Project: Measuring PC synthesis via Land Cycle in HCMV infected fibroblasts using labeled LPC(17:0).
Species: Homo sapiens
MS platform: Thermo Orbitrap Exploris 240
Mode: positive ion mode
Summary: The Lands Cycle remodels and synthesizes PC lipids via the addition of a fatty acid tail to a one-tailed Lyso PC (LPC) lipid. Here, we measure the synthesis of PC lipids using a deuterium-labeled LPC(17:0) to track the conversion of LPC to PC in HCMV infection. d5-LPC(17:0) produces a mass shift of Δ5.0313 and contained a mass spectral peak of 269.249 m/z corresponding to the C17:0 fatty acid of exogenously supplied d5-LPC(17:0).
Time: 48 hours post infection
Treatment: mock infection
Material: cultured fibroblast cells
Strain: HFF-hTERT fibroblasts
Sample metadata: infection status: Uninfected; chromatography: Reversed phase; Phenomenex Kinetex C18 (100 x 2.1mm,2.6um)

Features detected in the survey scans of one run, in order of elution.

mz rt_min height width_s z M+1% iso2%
427.8287 8.68 1.1e5 4 - - -
427.3271 8.68 9.4e4 9 - - -
296.2949 8.68 6.1e4 3 - - -
603.5347 8.69 5.2e5 6 1 41 -
735.7343 8.69 5.0e5 4 1 53 -
973.6565 8.69 2.8e5 6 - - -
899.6527 8.69 2.8e5 7 - - -
776.6529 8.69 2.7e5 11 1 58 -
878.6880 8.69 2.5e5 5 1 58 -
919.6982 8.69 1.9e5 12 - - -
680.6193 8.69 1.9e5 4 1 54 -
761.7311 8.69 1.7e5 3 - - -
853.6547 8.69 1.6e5 8 - - -
520.5087 8.69 1.3e5 4 - - -
659.5009 8.69 8.5e4 6 - - -
566.5225 8.69 7.2e4 8 - - -
517.4466 8.69 6.3e4 26 - - -
936.6559 8.69 6.2e4 5 - - -
935.6505 8.69 6.1e4 9 - - -
858.6851 8.69 6.0e4 10 - - -
820.6647 8.69 5.7e4 12 - - -
731.5416 8.69 5.7e4 10 - - -
780.6892 8.69 5.5e4 4 - - -
214.2166 8.69 5.4e4 5 - - -
698.2552 8.70 6.9e5 5 1 64 45
838.1835 8.70 3.4e5 6 1 26 -
895.6412 8.70 2.3e5 8 1 75 -
967.6388 8.70 1.3e5 9 1 72 -
736.5735 8.70 8.9e4 4 - - -
601.4867 8.70 6.6e4 11 - - -
714.5891 8.70 6.0e4 4 - - -
730.6135 8.71 6.5e5 5 1 57 21
656.5966 8.71 5.3e5 4 1 45 -
806.6033 8.71 2.0e5 8 1 50 -
963.6279 8.71 8.3e4 8 - - -
713.5868 8.71 8.0e4 3 - - -
828.5850 8.71 5.7e4 7 - - -
838.7141 8.72 5.8e5 4 1 59 17
662.5722 8.72 5.0e5 4 1 48 -
784.6215 8.72 4.7e5 8 1 50 18
746.6661 8.72 3.6e5 4 1 53 -
694.7186 8.72 3.1e5 4 1 45 -
856.6790 8.72 3.0e5 11 - - -
667.5272 8.72 3.0e5 5 1 35 -
918.6951 8.72 2.8e5 14 - - -
922.6598 8.72 2.4e5 9 1 63 -
974.6596 8.72 1.5e5 6 - - -
851.1908 8.72 1.2e5 3 - - -
939.8350 8.72 1.2e5 4 1 62 -
872.1781 8.72 1.1e5 6 - - -
732.6488 8.72 1.0e5 4 - - -
1041.6438 8.72 1.0e5 9 - - -
874.6547 8.72 9.8e4 23 - - -
680.7031 8.72 9.8e4 4 - - -
1035.6277 8.72 9.4e4 8 - - -
820.7024 8.72 9.3e4 4 - - -
906.1721 8.72 8.1e4 5 - - -
649.5165 8.72 7.9e4 5 - - -
990.6474 8.72 7.4e4 7 - - -
898.6433 8.72 6.3e4 6 - - -
778.6591 8.72 5.4e4 4 - - -
550.2175 8.72 5.2e4 5 - - -
864.7018 8.73 4.4e5 8 - - -
900.6545 8.73 1.2e5 8 - - -
790.6562 8.73 8.8e4 16 - - -
932.6878 8.73 8.4e4 8 - - -
857.6823 8.75 1.9e5 12 - - -
844.7248 8.75 1.4e5 8 - - -
892.7597 8.75 7.8e4 6 - - -
836.6701 8.75 6.6e4 4 - - -
863.6978 8.76 7.4e5 8 - - -
672.6294 8.76 1.3e5 6 1 53 -
865.7050 8.76 1.3e5 6 - - -
808.6669 8.76 1.1e5 8 1 62 -
654.6193 8.76 1.1e5 5 - - -
694.6114 8.76 7.0e4 6 - - -
366.3731 8.77 8.0e4 51 - - -
931.6845 8.78 1.1e5 9 - - -
835.6671 8.78 1.1e5 11 - - -
689.5888 8.78 1.1e5 4 1 47 -
1002.7809 8.78 1.1e5 4 1 68 -
548.5040 8.78 8.5e4 4 - - -
632.5974 8.78 7.5e4 4 - - -
1024.7636 8.78 7.5e4 3 - - -
858.6375 8.78 6.4e4 4 - - -
894.6946 8.79 6.7e5 16 1 54 -
706.6134 8.79 4.2e5 4 1 49 13
790.7078 8.79 1.3e5 4 1 70 -
631.5273 8.79 1.1e5 7 1 46 -
688.5883 8.79 8.3e4 5 - - -
711.5689 8.79 5.8e4 3 - - -
802.6325 8.80 5.0e5 6 1 53 19
846.5943 8.80 8.0e4 6 1 65 -
591.5355 8.80 5.6e4 7 - - -
814.7143 8.81 1.9e5 4 - - -
836.6967 8.81 1.9e5 4 - - -
824.6142 8.81 1.9e5 6 1 66 -
626.5722 8.81 1.3e5 10 1 50 -
710.6656 8.81 1.1e5 9 - - -
660.6317 8.83 1.1e5 4 1 51 -
802.6685 8.85 4.9e5 13 1 58 14
834.6368 8.85 1.5e5 4 1 55 -
819.6666 8.85 5.7e4 9 - - -
828.6480 8.86 6.6e5 6 1 51 -
636.6292 8.86 1.7e5 5 1 46 -
872.6098 8.86 1.6e5 5 1 38 -
721.5956 8.86 6.3e4 5 - - -
850.6299 8.87 2.6e5 5 1 65 -
749.7296 8.87 2.5e5 3 1 52 -
709.7183 8.87 1.9e5 5 1 47 -
682.6126 8.87 1.1e5 7 1 56 -
681.6871 8.87 6.5e4 3 - - -
862.7114 8.87 5.5e4 3 - - -
810.6371 8.88 1.5e5 11 1 61 -
648.6096 8.88 1.1e5 4 - - -
826.7135 8.88 1.1e5 6 - - -
748.7353 8.88 7.4e4 6 - - -
279.0933 8.88 6.6e4 30 - - -
660.5688 8.88 6.1e4 3 - - -
666.6509 8.88 5.1e4 4 - - -
732.6293 8.89 1.4e5 4 - - -
882.6949 8.89 1.2e5 11 - - -
733.6323 8.89 1.1e5 3 - - -
575.5011 8.89 9.4e4 3 - - -
685.4359 8.89 6.3e4 43 - - -
832.6199 8.89 5.9e4 12 - - -
663.4950 8.90 2.2e5 5 1 40 -
819.7220 8.90 1.9e5 8 - - -
848.6956 8.90 1.2e5 4 1 48 -
656.6543 8.90 8.0e4 3 - - -
1037.6347 8.90 7.4e4 4 1 81 -
836.5421 8.90 5.7e4 24 - - -
664.5878 8.91 3.2e5 4 1 49 -
669.5772 8.91 2.2e5 5 - - -
577.5171 8.91 1.6e5 4 1 50 -
625.5403 8.91 1.3e5 5 - - -
537.5228 8.91 1.1e5 4 - - -
555.5346 8.91 1.0e5 4 - - -
656.5822 8.92 4.2e5 18 - - -
828.6839 8.92 3.8e5 12 1 40 -
830.7196 8.92 3.1e5 9 1 33 -
761.7303 8.92 2.3e5 4 1 43 21
793.7569 8.92 2.0e5 4 1 47 -
721.7183 8.92 1.6e5 6 1 57 -
876.6850 8.92 1.6e5 9 - - -
733.6994 8.92 1.4e5 3 1 53 -
692.6367 8.92 1.4e5 4 - - -
1295.1439 8.92 1.4e5 3 1 91 -
766.6554 8.92 1.4e5 9 1 38 -
715.5091 8.92 1.2e5 5 1 50 -
724.6459 8.92 1.2e5 6 1 54 -
695.6119 8.92 1.1e5 4 - - -
851.6988 8.92 1.0e5 9 - - -
732.5811 8.92 9.1e4 8 - - -
815.6348 8.92 8.9e4 6 - - -
688.6417 8.92 8.4e4 3 - - -
883.6982 8.92 8.4e4 12 - - -
800.5686 8.92 8.3e4 5 - - -
264.2685 8.92 7.5e4 3 - - -
1060.8890 8.92 5.9e4 4 - - -
380.3524 8.92 5.8e4 15 - - -
527.3194 8.92 5.4e4 14 - - -
722.5276 8.92 5.3e4 17 - - -
760.7340 8.92 5.2e4 3 - - -
674.6255 8.93 7.3e5 4 1 43 11
696.6075 8.93 4.6e5 4 1 58 -
612.6079 8.93 3.2e5 4 1 34 -
692.6665 8.93 3.1e5 4 1 42 -
686.5849 8.93 3.0e5 4 1 29 -
1318.2321 8.93 2.9e5 4 1 88 42
707.7024 8.93 2.8e5 4 1 47 -
738.5989 8.93 2.4e5 4 1 50 -
774.7495 8.93 2.4e5 5 - - -
1297.2524 8.93 1.5e5 3 - - -
789.7622 8.93 1.1e5 4 1 66 -
1046.7997 8.93 9.1e4 3 - - -
714.6188 8.93 9.0e4 4 1 51 -
447.3468 8.93 7.0e4 21 - - -
654.6393 8.93 6.6e4 11 - - -
876.6475 8.93 5.2e4 6 - - -
420.2189 8.94 5.1e4 20 - - -
829.7162 8.95 5.6e5 9 - - -
341.3050 8.95 3.5e5 6 1 23 -
313.2737 8.95 2.8e5 8 1 23 -
1267.1495 8.95 1.8e5 4 1 65 -
742.6730 8.95 1.0e5 5 1 49 -
854.6617 8.95 7.8e4 8 1 60 -
658.5795 8.95 5.4e4 3 - - -
684.6500 8.96 3.6e5 4 1 49 -
597.5453 8.96 6.8e4 6 - - -
696.6502 8.96 6.8e4 7 - - -
852.6835 8.97 3.2e5 13 - - -
656.6182 8.97 2.6e5 5 1 46 -
635.5011 8.97 1.4e5 4 1 45 -
687.5153 8.97 1.3e5 5 1 47 -
852.6478 8.97 1.1e5 5 1 59 -
902.6998 8.97 9.6e4 6 1 54 -
679.4309 8.97 7.7e4 3 - - -
780.5515 8.97 7.3e4 3 - - -
830.6897 8.97 6.6e4 13 - - -
